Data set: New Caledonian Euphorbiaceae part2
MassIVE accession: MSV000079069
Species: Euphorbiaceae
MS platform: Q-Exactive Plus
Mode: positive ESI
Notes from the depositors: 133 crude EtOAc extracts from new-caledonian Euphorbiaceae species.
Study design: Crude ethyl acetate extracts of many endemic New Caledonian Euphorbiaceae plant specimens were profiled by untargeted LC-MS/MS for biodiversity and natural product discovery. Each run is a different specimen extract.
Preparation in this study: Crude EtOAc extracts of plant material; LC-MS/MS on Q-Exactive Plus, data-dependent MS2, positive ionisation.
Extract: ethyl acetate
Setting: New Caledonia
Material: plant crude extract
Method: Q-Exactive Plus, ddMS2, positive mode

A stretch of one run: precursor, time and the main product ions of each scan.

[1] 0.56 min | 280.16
<149.0234, 100>
<150.0268, 10>
<83.9718, 5>

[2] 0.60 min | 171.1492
<89.0715, 100>
<171.1491, 83>
<72.0450, 55>
<83.0859, 17>
<156.9227, 4>

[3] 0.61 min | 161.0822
<161.0824, 100>
<120.0559, 84>
<93.0452, 67>
<68.0501, 41>
<121.0640, 33>
<96.0449, 27>
<134.0715, 26>
<95.0609, 21>
<119.0604, 17>
<54.0345, 17>
<105.0703, 8>
<79.0296, 8>
<92.0499, 7>
<111.0557, 6>
<69.0454, 6>
<107.0611, 6>
<105.0450, 5>
<155.9852, 4>

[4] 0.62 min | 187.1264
<63.9021, 100>
<88.0219, 67>
<63.8984, 22>
<83.0859, 8>
<187.1265, 8>
<69.0034, 5>
<64.0799, 5>

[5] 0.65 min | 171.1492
<89.0714, 100>
<171.1489, 95>
<72.0450, 74>
<65.0184, 30>
<83.0861, 11>

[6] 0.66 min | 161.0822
<161.0823, 100>
<120.0559, 76>
<93.0451, 74>
<68.0501, 37>
<96.0447, 28>
<121.0639, 26>
<134.0712, 26>
<119.0606, 22>
<95.0607, 16>
<54.0346, 15>
<119.0856, 14>
<111.0557, 8>
<105.0703, 7>
<69.0454, 7>
<79.0296, 7>
<92.0498, 7>
<67.0299, 6>
<108.0557, 5>

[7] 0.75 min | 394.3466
<63.9032, 100>
<394.3465, 40>
<82.0911, 5>
<61.9842, 5>

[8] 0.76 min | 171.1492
<89.0714, 100>
<171.1492, 93>
<72.0450, 69>
<83.0860, 9>

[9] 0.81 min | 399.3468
<71.0862, 100>
<101.0601, 85>
<111.0442, 59>
<57.0705, 52>
<109.1014, 43>
<95.0859, 39>
<85.1016, 38>
<69.0704, 37>
<59.0611, 36>
<81.0704, 24>
<105.0702, 19>
<55.0549, 19>
<311.2947, 18>
<93.0701, 16>
<107.0855, 16>
<129.0550, 15>
<149.1329, 12>
<119.0858, 12>

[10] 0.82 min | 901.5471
<545.2178, 100>
<573.2126, 27>
<499.2124, 25>
<517.2230, 24>
<529.2230, 23>
<546.2209, 20>
<605.2385, 12>
<555.2017, 9>
<518.2277, 7>
<574.2147, 6>
<527.2092, 5>
<535.2343, 5>
<530.2274, 5>
<563.2275, 5>
<69.0704, 5>
<473.1931, 5>
<501.2357, 4>
<500.2121, 4>

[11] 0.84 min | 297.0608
<167.0336, 100>
<183.0285, 53>
<207.0284, 36>
<85.0287, 28>
<249.0388, 23>
<205.0491, 22>
<195.0285, 22>
<179.0334, 20>
<233.0438, 19>
<219.0284, 17>
<191.0336, 16>
<221.0440, 16>
<193.0492, 16>
<261.0385, 16>
<69.0340, 14>
<175.0386, 13>
<215.0334, 12>
<181.0129, 9>

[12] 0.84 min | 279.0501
<205.0492, 100>
<233.0440, 95>
<207.0284, 82>
<215.0334, 69>
<159.0438, 65>
<187.0386, 58>
<179.0335, 43>
<261.0388, 42>
<177.0543, 41>
<85.0288, 36>
<191.0334, 33>
<243.0282, 26>
<219.0284, 24>
<199.0385, 23>
<249.0388, 21>
<203.0336, 20>
<279.0493, 19>
<177.0181, 19>
